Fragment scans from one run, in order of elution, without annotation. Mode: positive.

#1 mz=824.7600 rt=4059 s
#1 522.4865,30
#2 523.5037,306
#3 524.4929,839
#4 525.4895,772
#5 526.4774,11
#6 549.5354,260
#7 550.5122,867
#8 551.4975,999
#9 552.4933,113
#10 553.5062,117
#11 577.5400,178
#12 578.5394,716
#13 579.5290,917
#14 606.6520,10
#15 607.5681,15
#16 806.7913,30
#17 807.7414,223

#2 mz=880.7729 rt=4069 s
#1 293.2263,16
#2 311.2750,21
#3 535.5294,556
#4 576.4871,25
#5 577.5682,14
#6 579.6184,43
#7 597.4855,171
#8 598.5051,281
#9 599.5161,127
#10 600.6056,134
#11 601.6044,24
#12 607.5933,20
#13 609.5125,87
#14 611.5986,16
#15 621.4990,76
#16 623.5043,198
#17 624.5095,171
#18 625.6458,83
#19 626.5450,95
#20 821.6688,53
#21 863.7935,262
#22 880.7733,999

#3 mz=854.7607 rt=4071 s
#1 240.1862,33
#2 311.2217,42
#3 509.4948,999
#4 510.1102,26
#5 549.5918,35
#6 571.4860,374
#7 572.4809,225
#8 573.4743,63
#9 575.5028,28
#10 577.5235,31
#11 581.5018,27
#12 595.4921,52
#13 597.4957,647
#14 598.4910,210
#15 599.4998,319
#16 600.4957,177
#17 601.6154,42
#18 609.5380,153
#19 625.6133,75
#20 626.5419,41
#21 837.7441,397
#22 854.7500,860

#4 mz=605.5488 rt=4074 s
#1 135.0442,26
#2 137.1269,16
#3 149.0723,22
#4 151.0912,19
#5 163.0457,15
#6 165.0858,16
#7 247.1940,75
#8 248.2754,12
#9 249.1871,28
#10 265.1976,390
#11 266.2169,42
#12 267.2134,157
#13 293.2922,14
#14 321.2522,90
#15 322.2600,11
#16 323.2697,14
#17 341.2961,45
#18 531.5216,74
#19 549.3420,26
#20 587.4926,24
#21 588.5541,12
#22 605.5556,999

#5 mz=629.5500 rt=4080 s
#1 163.0909,30
#2 175.0952,34
#3 189.1125,29
#4 201.0854,25
#5 203.0969,32
#6 267.2365,50
#7 269.3049,22
#8 270.2467,23
#9 271.1964,98
#10 289.2080,72
#11 327.1700,32
#12 339.3386,38
#13 341.2876,999
#14 342.2718,443
#15 343.2636,243
#16 345.2718,244
#17 346.2618,24
#18 347.2611,27
#19 555.4696,45
#20 573.6069,39
#21 611.5008,47
#22 612.5106,29

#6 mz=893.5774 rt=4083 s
#1 319.2673,14
#2 321.3733,12
#3 339.9629,93
#4 389.4441,16
#5 403.4868,13
#6 405.4576,13
#7 431.5265,16
#8 501.5230,618
#9 519.5309,999
#10 554.5521,17
#11 608.6320,13
#12 609.6058,14
#13 610.5931,13
#14 611.5214,123
#15 625.6291,46
#16 636.6468,28
#17 638.6483,14
#18 762.5726,14
#19 808.6393,24
#20 874.8087,14
#21 875.9539,39
#22 876.6062,85

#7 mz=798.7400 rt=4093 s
#1 183.9985,20
#2 459.2336,21
#3 460.2807,17
#4 495.4443,23
#5 496.4218,75
#6 497.4410,66
#7 523.4667,291
#8 524.4584,900
#9 525.4524,999
#10 526.0582,36
#11 539.5285,13
#12 551.4868,138
#13 552.4979,523
#14 553.4843,685
#15 554.1824,21
#16 580.5391,17
#17 581.5198,32
#18 664.4406,35
#19 739.5134,20
#20 780.5055,10
#21 781.6669,10

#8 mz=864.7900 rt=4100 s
#1 549.5222,36
#2 550.4962,89
#3 551.5175,96
#4 563.5257,301
#5 564.5389,886
#6 565.5280,999
#7 566.4877,36
#8 576.5359,76
#9 577.5450,242
#10 578.5437,574
#11 579.5470,659
#12 589.5483,117
#13 590.5418,506
#14 591.5385,663
#15 592.5375,139
#16 593.5237,148
#17 604.5560,112
#18 605.5592,151
#19 618.5532,38
#20 619.5527,53
#21 847.7906,493
#22 864.7839,39

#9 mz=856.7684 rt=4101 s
#1 184.0088,26
#2 313.1914,25
#3 509.4838,688
#4 535.5010,67
#5 573.4797,19
#6 583.5765,25
#7 585.5044,11
#8 597.4758,106
#9 598.5255,11
#10 599.4808,68
#11 601.4941,25
#12 611.5308,288
#13 769.5090,12
#14 821.7743,11
#15 838.7266,15
#16 839.7418,999
#17 840.6343,14

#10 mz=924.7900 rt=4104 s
#1 293.2249,29
#2 311.2261,50
#3 313.2723,17
#4 341.3293,15
#5 577.5474,45
#6 579.5721,999
#7 580.2964,36
#8 603.6116,11
#9 605.5807,11
#10 623.5626,130
#11 625.5487,21
#12 651.5773,124
#13 889.8281,14
#14 907.8313,322

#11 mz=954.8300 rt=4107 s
#1 577.5311,18
#2 578.5623,34
#3 579.5751,29
#4 603.5965,50
#5 604.5540,150
#6 605.5644,163
#7 606.6083,36
#8 607.6064,78
#9 608.5928,90
#10 609.5876,38
#11 627.5706,130
#12 633.6673,17
#13 653.5989,73
#14 654.5697,190
#15 655.5872,239
#16 671.4864,131
#17 673.5982,83
#18 680.4869,31
#19 681.5839,35
#20 919.8987,64
#21 937.1554,49
#22 937.8635,999

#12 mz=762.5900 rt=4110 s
#1 184.0024,999
#2 184.9956,278
#3 186.0437,104
#4 378.2830,56
#5 385.3074,18
#6 497.5317,13
#7 506.4405,16
#8 577.6200,381
#9 621.5832,50
#10 719.5551,11
#11 744.5981,48
#12 745.6802,22

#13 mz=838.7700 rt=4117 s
#1 525.5704,39
#2 536.5027,69
#3 537.5083,191
#4 538.5193,325
#5 539.5184,333
#6 549.4973,37
#7 550.5096,152
#8 551.5157,325
#9 552.5164,354
#10 553.5287,367
#11 563.5405,224
#12 564.5330,778
#13 565.5173,999
#14 566.5469,120
#15 567.5450,115
#16 577.5607,60
#17 578.5429,245
#18 579.5399,300
#19 592.5496,116
#20 593.5634,177
#21 653.5454,299
#22 821.7820,181

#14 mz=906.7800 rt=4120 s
#1 286.9960,80
#2 573.5905,189
#3 574.5892,291
#4 599.5574,87
#5 600.5898,111
#6 603.6350,92
#7 604.6473,316
#8 605.5902,867
#9 606.5573,866
#10 607.5673,663
#11 621.5719,107
#12 622.5222,126
#13 623.5632,230
#14 624.6120,153
#15 625.6046,930
#16 628.6533,123
#17 647.6208,185
#18 649.5170,999
#19 650.5358,915
#20 651.5639,104
#21 678.6522,122
#22 889.8616,461

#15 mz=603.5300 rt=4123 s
#1 135.0585,55
#2 149.0431,45
#3 151.0670,29
#4 163.0926,34
#5 165.0968,28
#6 177.0929,19
#7 191.1895,15
#8 247.1972,161
#9 263.1971,16
#10 265.2144,871
#11 293.2393,14
#12 303.2216,25
#13 319.2521,26
#14 321.2442,212
#15 323.2736,22
#16 339.2650,195
#17 341.2939,44
#18 511.6013,22
#19 529.5028,170
#20 547.5199,39
#21 585.4608,24
#22 603.5369,999

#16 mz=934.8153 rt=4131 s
#1 283.0259,37
#2 587.6709,29
#3 589.6263,210
#4 603.5480,33
#5 605.6096,53
#6 625.6287,57
#7 626.6058,63
#8 628.6179,40
#9 629.6014,60
#10 635.6145,36
#11 649.6362,82
#12 650.6659,70
#13 651.5228,134
#14 652.5445,168
#15 653.6275,52
#16 673.6411,39
#17 674.5973,215
#18 675.5876,136
#19 677.6499,59
#20 917.1445,77
#21 917.9145,268
#22 934.8259,999

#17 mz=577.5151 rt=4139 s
#1 121.0402,17
#2 123.0878,23
#3 135.0495,36
#4 137.0427,23
#5 139.0529,10
#6 149.0623,26
#7 151.0762,28
#8 163.0992,17
#9 165.1122,27
#10 177.1353,10
#11 221.1612,26
#12 237.1792,18
#13 239.1812,232
#14 247.1961,98
#15 265.2099,423
#16 297.2439,12
#17 303.2109,13
#18 313.2306,92
#19 321.2527,100
#20 503.4803,70
#21 521.5067,13
#22 577.5204,999

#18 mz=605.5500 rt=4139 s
#1 135.0273,86
#2 137.1315,46
#3 149.0826,71
#4 151.0926,63
#5 163.0868,43
#6 165.1516,45
#7 247.1983,202
#8 248.1871,75
#9 249.2120,73
#10 265.2075,999
#11 266.1922,380
#12 267.2195,411
#13 293.2347,80
#14 321.2544,222
#15 322.2360,104
#16 323.2799,55
#17 339.2821,56
#18 340.2516,80
#19 341.2636,140
#20 530.5216,63
#21 531.5172,207
#22 549.5331,66

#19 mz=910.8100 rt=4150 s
#1 282.9867,240
#2 283.9373,37
#3 286.9570,52
#4 313.3305,127
#5 314.2883,39
#6 369.3408,45
#7 370.2212,38
#8 579.5189,173
#9 580.5590,283
#10 625.5830,125
#11 626.5420,305
#12 627.5585,133
#13 628.6020,145
#14 629.5634,40
#15 649.5430,200
#16 650.5533,999
#17 651.5385,175
#18 653.5929,82
#19 654.6614,264
#20 668.6309,37
#21 892.7802,217
#22 893.6943,112

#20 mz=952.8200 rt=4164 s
#1 295.2083,28
#2 313.2339,49
#3 339.3631,16
#4 341.2261,25
#5 579.5709,101
#6 603.5388,22
#7 605.5880,999
#8 606.6794,12
#9 607.5715,25
#10 625.6329,20
#11 631.5958,28
#12 633.6782,46
#13 651.5453,246
#14 653.5692,184
#15 679.6075,48
#16 917.8622,39
#17 935.8300,686
#18 936.7713,12

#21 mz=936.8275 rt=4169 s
#1 283.0283,345
#2 579.8126,114
#3 589.5819,513
#4 591.6093,298
#5 605.6903,226
#6 606.5497,118
#7 629.5923,90
#8 637.7370,193
#9 650.6247,156
#10 651.4490,244
#11 652.6308,309
#12 653.6128,145
#13 654.5606,174
#14 655.7826,97
#15 663.7778,88
#16 675.6420,89
#17 676.6377,999
#18 677.6245,661
#19 680.5643,95
#20 901.8130,104
#21 918.9022,217
#22 919.8155,870

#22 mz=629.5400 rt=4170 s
#1 163.1514,34
#2 175.0566,34
#3 189.1579,34
#4 203.1425,32
#5 261.2043,28
#6 267.2775,56
#7 271.2084,149
#8 289.2201,113
#9 291.2720,28
#10 327.3207,40
#11 339.3177,65
#12 341.2700,999
#13 342.3007,429
#14 343.2685,224
#15 345.2580,437
#16 346.3213,38
#17 347.2992,37
#18 373.3450,34
#19 555.6235,77
#20 573.5217,52
#21 611.4271,56
#22 612.4564,45

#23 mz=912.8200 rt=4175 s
#1 282.9829,274
#2 284.0673,54
#3 341.2723,67
#4 553.4835,102
#5 554.6574,56
#6 565.6093,100
#7 591.6670,66
#8 606.5620,61
#9 613.6059,67
#10 627.5316,245
#11 628.5356,697
#12 629.6653,98
#13 630.6321,258
#14 631.6799,103
#15 650.5471,74
#16 651.6531,142
#17 652.5704,999
#18 655.6918,77
#19 656.6647,247
#20 894.8265,772
#21 895.8022,534
#22 912.8236,305

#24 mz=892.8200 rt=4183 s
#1 563.4931,41
#2 564.5251,53
#3 565.4957,32
#4 577.5372,102
#5 578.5259,301
#6 579.5125,312
#7 589.5153,58
#8 590.5297,246
#9 591.5364,538
#10 592.5545,890
#11 593.5309,999
#12 603.5155,56
#13 604.5452,242
#14 605.5700,338
#15 606.5477,245
#16 607.5490,259
#17 617.5439,56
#18 618.5557,221
#19 619.5555,276
#20 620.5556,37
#21 621.6040,31
#22 875.7921,447

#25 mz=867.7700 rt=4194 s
#1 313.2226,150
#2 537.5327,999
#3 553.5409,49
#4 564.5267,43
#5 565.5234,85
#6 566.5176,163
#7 567.5528,168
#8 568.5429,122
#9 578.5175,67
#10 579.5554,168
#11 580.5435,135
#12 581.5671,45
#13 592.5255,117
#14 593.5515,254
#15 594.6238,225
#16 611.5396,517
#17 625.5084,156
#18 627.5530,160
#19 639.6325,46
#20 782.5801,65
#21 849.7880,73
#22 850.7941,88

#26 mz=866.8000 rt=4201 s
#1 551.4959,72
#2 552.5340,160
#3 553.5277,140
#4 563.5115,128
#5 564.5342,447
#6 565.5274,623
#7 566.5379,615
#8 567.5348,650
#9 577.5317,165
#10 578.5470,530
#11 579.5474,708
#12 580.5522,270
#13 581.5363,299
#14 591.5356,210
#15 592.5546,791
#16 593.5443,999
#17 594.5227,54
#18 595.6337,42
#19 606.5621,93
#20 607.5620,124
#21 621.5953,32
#22 849.7953,292

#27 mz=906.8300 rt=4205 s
#1 549.5571,11
#2 550.5998,23
#3 551.4924,18
#4 577.5520,144
#5 578.5323,477
#6 579.5330,441
#7 580.1625,24
#8 603.5421,85
#9 604.5677,321
#10 605.5764,595
#11 606.5817,867
#12 607.5862,999
#13 631.6023,65
#14 632.6026,266
#15 633.5916,382
#16 634.5961,16
#17 635.6930,15
#18 660.6554,13
#19 661.6289,23
#20 871.8544,17
#21 889.7914,494
#22 906.8231,30

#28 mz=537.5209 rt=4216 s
#1 113.1214,27
#2 123.0719,31
#3 127.1339,32
#4 137.1688,36
#5 141.1168,72
#6 155.1601,94
#7 169.2012,58
#8 183.1517,44
#9 225.1353,148
#10 239.2244,73
#11 263.2827,75
#12 281.1880,440
#13 282.0942,113
#14 283.1519,32
#15 297.2914,53
#16 299.2474,44
#17 481.3446,27
#18 504.0641,252
#19 505.0938,112
#20 518.8275,35
#21 520.0507,999
#22 521.1561,246

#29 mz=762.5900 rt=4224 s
#1 184.0340,999
#2 185.0126,205
#3 186.0018,72
#4 378.2594,36
#5 385.3560,12
#6 497.4512,13
#7 577.5392,219
#8 621.6825,32
#9 719.5328,16
#10 744.5221,32
#11 745.4149,18

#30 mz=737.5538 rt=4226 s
#1 184.0471,310
#2 186.0287,113
#3 263.1983,999
#4 339.3150,77
#5 379.2951,103
#6 399.1449,71
#7 415.3772,80
#8 453.2648,68
#9 467.3648,55
#10 475.2958,146
#11 519.3345,62
#12 597.5917,70
#13 601.6941,162
#14 602.7365,79
#15 613.5753,61
#16 639.3747,55
#17 663.5632,498
#18 664.4673,96
#19 669.6165,66
#20 678.2222,74
#21 719.5664,434
#22 720.7878,98

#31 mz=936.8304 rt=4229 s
#1 282.9839,40
#2 591.5830,298
#3 599.6866,19
#4 606.6517,20
#5 625.5638,40
#6 626.6114,48
#7 627.5009,26
#8 628.6179,70
#9 651.6308,89
#10 652.6027,134
#11 653.5743,60
#12 654.6621,145
#13 655.6111,20
#14 656.6536,26
#15 675.6865,22
#16 676.6971,81
#17 677.6620,37
#18 679.6068,22
#19 680.6044,19
#20 919.0013,19
#21 919.8834,151
#22 936.8271,999

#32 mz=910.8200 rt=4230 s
#1 282.9240,103
#2 283.9532,21
#3 565.5415,87
#4 599.4999,50
#5 600.5870,69
#6 603.6759,26
#7 604.5747,63
#8 605.6268,36
#9 606.6198,115
#10 625.5530,299
#11 626.5121,584
#12 627.5505,461
#13 628.5223,999
#14 629.5897,43
#15 649.6055,58
#16 650.5278,373
#17 651.5733,64
#18 653.6445,45
#19 654.6356,93
#20 656.5878,22
#21 892.7858,28
#22 893.8301,85

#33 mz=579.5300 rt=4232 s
#1 123.0259,22
#2 125.0622,6
#3 137.1142,27
#4 139.1406,6
#5 151.0685,19
#6 165.1191,12
#7 179.1213,6
#8 193.1683,7
#9 221.1506,18
#10 239.1617,204
#11 240.1646,17
#12 248.2354,8
#13 249.2089,34
#14 265.2043,15
#15 266.1988,29
#16 267.2073,150
#17 295.2683,5
#18 313.3039,5
#19 322.2878,6
#20 323.2448,11
#21 570.8691,12
#22 579.5358,999

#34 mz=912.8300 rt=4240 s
#1 283.0557,372
#2 287.2617,74
#3 565.6371,102
#4 566.6456,114
#5 567.6568,135
#6 607.6564,57
#7 608.6392,87
#8 613.6164,65
#9 625.6096,80
#10 627.6223,171
#11 628.6323,223
#12 629.7293,75
#13 630.5661,382
#14 631.6500,96
#15 650.5859,144
#16 651.6604,255
#17 652.6474,872
#18 653.7536,152
#19 894.5665,116
#20 895.8131,702
#21 896.6893,65
#22 912.8270,999

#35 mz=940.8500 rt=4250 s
#1 551.4240,76
#2 591.7534,93
#3 592.6350,55
#4 593.6665,55
#5 605.5718,105
#6 608.6599,58
#7 613.5972,110
#8 619.5532,124
#9 628.6152,78
#10 639.6368,70
#11 640.5905,63
#12 641.6609,67
#13 655.6315,131
#14 656.6064,225
#15 657.6616,73
#16 659.6721,120
#17 687.6979,103
#18 855.4739,111
#19 881.5706,53
#20 914.2898,52
#21 922.8887,332
#22 923.8540,999

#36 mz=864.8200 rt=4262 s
#1 536.2269,26
#2 537.5471,41
#3 549.5568,26
#4 551.5622,189
#5 563.4907,490
#6 564.5663,160
#7 565.5452,816
#8 577.5414,613
#9 578.6703,36
#10 579.5449,304
#11 581.4822,35
#12 589.5688,39
#13 590.5781,138
#14 591.5663,999
#15 592.4772,39
#16 593.7051,144
#17 605.6392,154
#18 679.4337,32
#19 780.6339,40
#20 782.7802,44
#21 846.4903,78
#22 847.7616,426

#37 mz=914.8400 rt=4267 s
#1 282.9683,135
#2 289.1960,85
#3 565.5414,47
#4 566.6089,185
#5 567.5996,42
#6 591.5966,70
#7 608.7252,62
#8 615.6328,87
#9 629.6108,140
#10 630.5711,154
#11 631.6179,41
#12 632.7081,39
#13 637.0113,41
#14 653.6443,67
#15 654.6606,270
#16 655.7017,84
#17 658.7621,80
#18 855.7390,41
#19 869.9147,50
#20 879.9455,48
#21 896.8764,243
#22 897.9127,999

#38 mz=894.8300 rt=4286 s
#1 565.6138,92
#2 567.5755,66
#3 578.5397,153
#4 579.6177,228
#5 580.5852,216
#6 581.6008,239
#7 591.5717,198
#8 592.5762,797
#9 593.5823,999
#10 594.5865,430
#11 595.5827,500
#12 605.6681,108
#13 606.5977,325
#14 607.5830,524
#15 608.5840,121
#16 609.6362,138
#17 619.5869,62
#18 620.6747,211
#19 621.5937,276
#20 635.5980,58
#21 877.8104,197
#22 894.8292,289

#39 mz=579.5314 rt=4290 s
#1 123.0534,24
#2 125.0741,9
#3 137.0571,24
#4 139.1647,7
#5 151.1333,20
#6 165.1095,18
#7 179.1410,8
#8 193.1010,7
#9 221.1839,22
#10 239.1737,206
#11 240.1385,10
#12 249.2744,32
#13 265.2828,6
#14 266.2609,8
#15 267.2093,150
#16 297.2601,6
#17 323.3009,6
#18 571.0432,7
#19 579.5236,999

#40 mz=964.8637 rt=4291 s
#1 598.5244,21
#2 599.6759,25
#3 600.5734,23
#4 619.6668,422
#5 625.5525,24
#6 626.5552,45
#7 627.8433,47
#8 635.5839,26
#9 649.5986,21
#10 663.7064,26
#11 665.7215,23
#12 679.6091,51
#13 680.6139,37
#14 681.6566,61
#15 682.5970,170
#16 683.5335,23
#17 684.7054,28
#18 708.6313,68
#19 710.5855,23
#20 947.2234,25
#21 947.9598,225
#22 964.8699,999

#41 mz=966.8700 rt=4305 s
#1 370.3717,90
#2 604.5156,44
#3 619.6781,268
#4 620.6487,175
#5 621.7220,96
#6 626.2513,108
#7 627.5562,56
#8 636.6872,179
#9 653.6624,78
#10 654.6962,114
#11 657.6725,40
#12 666.7321,53
#13 681.6884,59
#14 682.5594,81
#15 683.7347,47
#16 710.7065,185
#17 760.9111,43
#18 881.6191,142
#19 882.6475,53
#20 907.2997,44
#21 948.8109,215
#22 949.8604,999

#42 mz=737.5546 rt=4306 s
#1 184.0511,276
#2 210.9613,113
#3 217.2372,108
#4 245.2158,121
#5 263.3176,999
#6 376.2043,160
#7 379.3581,117
#8 455.2745,112
#9 464.3389,192
#10 475.3502,451
#11 565.6163,143
#12 591.6942,156
#13 596.5072,125
#14 601.5515,287
#15 608.0759,141
#16 613.5765,248
#17 663.5319,672
#18 664.5095,245
#19 677.5305,206
#20 719.6143,750
#21 720.5336,191
#22 721.3824,101

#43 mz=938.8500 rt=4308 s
#1 593.6633,999
#2 599.5555,64
#3 600.5663,157
#4 601.5703,67
#5 602.6642,156
#6 625.5507,275
#7 626.5558,319
#8 627.5744,184
#9 628.4971,392
#10 634.5639,158
#11 653.6491,536
#12 654.5504,578
#13 655.5452,355
#14 656.5553,978
#15 657.6246,125
#16 664.8510,80
#17 665.6669,191
#18 678.6523,218
#19 681.6021,161
#20 682.6815,184
#21 684.6616,100
#22 921.8352,538

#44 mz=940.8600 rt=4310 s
#1 269.1121,58
#2 284.2090,88
#3 315.3126,73
#4 593.5963,121
#5 594.7189,215
#6 595.5347,133
#7 608.6711,64
#8 627.5870,131
#9 628.4911,55
#10 639.6837,82
#11 653.6487,97
#12 656.0004,79
#13 658.6160,60
#14 666.5478,59
#15 679.7841,60
#16 680.6622,122
#17 686.9008,59
#18 808.8895,66
#19 886.8535,90
#20 922.7488,357
#21 923.8884,999
#22 924.7395,151

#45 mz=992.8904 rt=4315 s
#1 341.1603,46
#2 529.5427,31
#3 579.7382,93
#4 635.6556,58
#5 637.5803,37
#6 639.5417,58
#7 642.5508,32
#8 645.6360,379
#9 647.6779,35
#10 651.5576,68
#11 663.6823,95
#12 685.8286,51
#13 691.7040,39
#14 721.8824,60
#15 741.7984,42
#16 854.7581,38
#17 857.7584,32
#18 907.5839,77
#19 937.4542,63
#20 975.8491,999
#21 983.3524,62
#22 984.2084,79

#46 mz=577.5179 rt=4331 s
#1 121.1253,71
#2 123.1483,68
#3 135.0533,110
#4 137.1403,50
#5 149.1037,73
#6 151.0718,88
#7 163.1458,45
#8 165.0621,76
#9 221.1927,83
#10 237.1725,97
#11 239.1694,595
#12 247.1967,231
#13 265.1968,999
#14 266.2482,64
#15 303.2169,50
#16 313.2069,183
#17 321.2372,340
#18 341.3498,55
#19 503.5452,168
#20 521.4779,43
#21 559.3845,42
#22 569.0267,86

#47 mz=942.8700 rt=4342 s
#1 351.2748,47
#2 507.6690,56
#3 564.3619,64
#4 573.4756,86
#5 593.6432,113
#6 594.8997,73
#7 615.6020,58
#8 627.5954,58
#9 641.6078,85
#10 643.7037,87
#11 655.6968,54
#12 659.6401,146
#13 660.9443,92
#14 668.9226,108
#15 682.7908,52
#16 687.6567,103
#17 788.6112,50
#18 882.9078,80
#19 907.9113,67
#20 925.1118,400
#21 926.0299,999
#22 942.8619,561

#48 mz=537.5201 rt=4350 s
#1 123.1395,22
#2 127.1633,46
#3 141.0792,79
#4 155.1623,82
#5 169.1047,59
#6 183.1129,40
#7 225.2061,183
#8 239.1917,74
#9 253.2922,26
#10 257.2451,18
#11 263.3157,56
#12 281.2189,468
#13 282.1277,95
#14 297.2407,87
#15 299.3514,24
#16 309.2325,24
#17 481.2266,29
#18 504.1839,251
#19 505.0798,74
#20 520.0073,999
#21 521.0830,286
#22 528.9293,39

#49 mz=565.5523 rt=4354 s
#1 113.0898,108
#2 127.0966,166
#3 137.1594,52
#4 141.1075,210
#5 151.1942,49
#6 155.0683,232
#7 169.1132,285
#8 183.1513,261
#9 197.1793,224
#10 211.2412,76
#11 225.2582,143
#12 239.1708,379
#13 253.2500,593
#14 281.2826,330
#15 291.3322,459
#16 297.2919,261
#17 308.2815,87
#18 309.2765,999
#19 325.3221,123
#20 547.4430,116
#21 548.4120,123
#22 556.5319,53

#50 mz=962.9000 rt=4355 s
#1 577.5486,282
#2 578.5614,700
#3 579.5416,518
#4 604.5679,124
#5 605.5767,186
#6 606.5754,259
#7 607.5914,260
#8 632.6057,53
#9 633.6934,105
#10 634.6168,108
#11 635.6958,126
#12 659.6699,74
#13 660.6423,242
#14 661.6435,531
#15 662.6553,809
#16 663.6513,999
#17 687.6899,103
#18 688.6624,436
#19 689.6707,644
#20 690.7346,62
#21 691.6874,84
#22 945.8922,693

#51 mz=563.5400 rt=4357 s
#1 121.0946,121
#2 123.1036,115
#3 135.1049,158
#4 137.1667,75
#5 149.1638,124
#6 151.1823,87
#7 163.1402,94
#8 165.0991,73
#9 177.1496,85
#10 191.1582,64
#11 205.1355,104
#12 207.2102,67
#13 225.1890,105
#14 239.2222,84
#15 247.3061,78
#16 263.3292,83
#17 281.2254,277
#18 289.2741,478
#19 297.2971,133
#20 307.2435,999
#21 323.3214,140
#22 545.5267,86

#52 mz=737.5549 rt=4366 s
#1 186.1589,169
#2 253.1611,126
#3 263.2535,999
#4 265.2903,122
#5 283.3323,174
#6 294.2902,141
#7 319.2298,167
#8 351.4348,233
#9 369.2582,259
#10 385.2514,279
#11 425.6589,278
#12 475.3564,378
#13 497.2490,134
#14 527.4739,150
#15 591.8135,173
#16 602.6540,164
#17 608.3876,126
#18 613.5626,160
#19 663.5790,530
#20 664.5707,208
#21 719.7715,702
#22 720.5600,233

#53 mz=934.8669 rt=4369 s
#1 523.4800,58
#2 549.5181,166
#3 551.5009,529
#4 552.1243,15
#5 577.5400,193
#6 579.5595,185
#7 605.5587,125
#8 607.5414,70
#9 633.6130,389
#10 634.6262,13
#11 635.6183,314
#12 661.6377,999
#13 662.6210,26
#14 663.6940,28
#15 689.6749,209
#16 917.8563,179

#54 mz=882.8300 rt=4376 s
#1 283.0330,10
#2 551.5250,104
#3 552.5225,282
#4 553.5246,268
#5 579.5604,282
#6 580.5563,960
#7 581.5707,999
#8 582.5051,23
#9 599.4938,14
#10 601.5959,13
#11 607.5911,175
#12 608.5922,738
#13 609.5875,954
#14 610.5318,11
#15 622.6027,15
#16 623.5220,14
#17 636.6278,12
#18 637.6801,18

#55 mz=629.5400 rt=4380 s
#1 159.0762,24
#2 163.1731,39
#3 171.1630,21
#4 173.0919,34
#5 175.0662,32
#6 187.1600,29
#7 189.0996,22
#8 203.1212,31
#9 267.1603,39
#10 270.2984,22
#11 271.1980,104
#12 289.2061,92
#13 327.2589,32
#14 341.2930,999
#15 342.2741,414
#16 343.2757,239
#17 345.2578,250
#18 346.2695,33
#19 555.5717,40
#20 573.5427,36
#21 611.4927,31
#22 612.5560,28

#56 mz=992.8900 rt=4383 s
#1 221.0328,170
#2 623.6207,364
#3 625.6815,328
#4 626.8956,169
#5 635.6611,673
#6 647.6917,999
#7 663.8952,517
#8 688.9050,186
#9 691.6565,281
#10 693.7374,261
#11 708.8080,225
#12 710.6690,658
#13 711.7003,372
#14 712.7249,880
#15 713.8391,177
#16 736.6575,186
#17 767.1478,304
#18 907.4489,481
#19 908.5336,282
#20 932.7813,421
#21 975.0495,851
#22 975.9283,577

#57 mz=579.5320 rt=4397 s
#1 123.0732,24
#2 125.1288,6
#3 137.0828,27
#4 151.0650,20
#5 165.1161,15
#6 179.1583,7
#7 193.1772,6
#8 221.2257,19
#9 239.1606,199
#10 240.1660,7
#11 249.2245,35
#12 266.2450,8
#13 267.2371,144
#14 295.2401,7
#15 297.1999,7
#16 323.3476,9
#17 325.2743,5
#18 561.4144,8
#19 571.0316,19
#20 579.5247,999

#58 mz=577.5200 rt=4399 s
#1 123.1250,18
#2 135.1045,31
#3 137.0653,19
#4 149.1512,27
#5 151.1553,30
#6 163.1622,15
#7 165.1600,21
#8 221.2441,22
#9 237.2308,32
#10 239.1612,196
#11 247.2461,67
#12 265.2164,360
#13 266.2007,31
#14 303.3203,20
#15 313.2444,51
#16 321.2282,86
#17 341.3108,22
#18 503.5007,74
#19 521.5585,24
#20 559.5849,24
#21 568.9725,38
#22 577.5211,999

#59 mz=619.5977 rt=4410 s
#1 149.1555,69
#2 205.1726,71
#3 211.1712,57
#4 219.2288,80
#5 233.1909,117
#6 247.1991,95
#7 261.2823,67
#8 265.2389,62
#9 275.2884,61
#10 281.3440,90
#11 289.3073,57
#12 297.3228,65
#13 307.2266,77
#14 335.2597,86
#15 337.4171,90
#16 345.3169,478
#17 363.3729,999
#18 373.3582,320
#19 391.3671,664
#20 601.6658,115
#21 602.4453,133
#22 619.5927,311

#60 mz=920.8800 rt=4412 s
#1 575.5657,687
#2 579.7401,272
#3 591.6582,452
#4 592.5475,298
#5 593.8151,314
#6 605.6513,491
#7 607.5928,295
#8 619.6921,999
#9 620.6154,213
#10 621.5782,796
#11 633.6643,649
#12 636.6263,357
#13 639.7217,327
#14 647.6138,336
#15 649.7138,565
#16 660.5851,405
#17 663.7351,444
#18 664.7617,394
#19 668.1624,283
#20 833.4138,211
#21 903.2422,861
#22 903.9675,493

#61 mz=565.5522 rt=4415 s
#1 113.0828,97
#2 123.0851,61
#3 127.0532,191
#4 137.0761,63
#5 141.0365,222
#6 151.1542,67
#7 155.1205,289
#8 169.0848,343
#9 183.1115,255
#10 197.1262,158
#11 211.1928,84
#12 225.1305,177
#13 239.1730,113
#14 253.1881,466
#15 263.2028,80
#16 267.3010,62
#17 281.2002,494
#18 291.2678,340
#19 297.2960,319
#20 309.2339,999
#21 325.2922,125
#22 547.4172,90

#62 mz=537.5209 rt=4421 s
#1 123.0572,49
#2 127.1222,46
#3 137.1824,48
#4 141.1254,103
#5 193.2293,30
#6 225.2493,304
#7 239.2328,102
#8 253.2907,30
#9 263.2766,165
#10 281.1947,779
#11 282.1430,182
#12 283.1658,48
#13 285.3534,30
#14 297.2637,180
#15 300.3477,38
#16 476.9104,34
#17 504.1243,363
#18 505.1932,106
#19 519.5624,276
#20 520.2125,999
#21 521.2091,328
#22 521.9714,41

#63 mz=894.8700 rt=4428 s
#1 283.0853,21
#2 537.5806,43
#3 549.5959,31
#4 551.5439,127
#5 565.5491,616
#6 566.5450,19
#7 579.5626,250
#8 592.9470,43
#9 593.5783,999
#10 594.4577,39
#11 595.6197,27
#12 606.6508,21
#13 607.5848,758
#14 613.5295,42
#15 620.6582,28
#16 621.6005,757
#17 635.6557,124
#18 649.7671,28
#19 809.6335,46
#20 810.7302,42
#21 876.9355,36
#22 877.8945,105

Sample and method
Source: Homo sapiens
Mass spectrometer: LTQ Orbitrap Velos
Preparation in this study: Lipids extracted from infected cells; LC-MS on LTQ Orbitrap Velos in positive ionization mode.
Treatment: icSARS-CoV infection
Strain: 2B4
Material: cells
Time: 0 h post-infection
Dose: MOI 5
Method: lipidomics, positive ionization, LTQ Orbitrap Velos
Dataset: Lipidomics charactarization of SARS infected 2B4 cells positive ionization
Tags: proteomics
MassIVE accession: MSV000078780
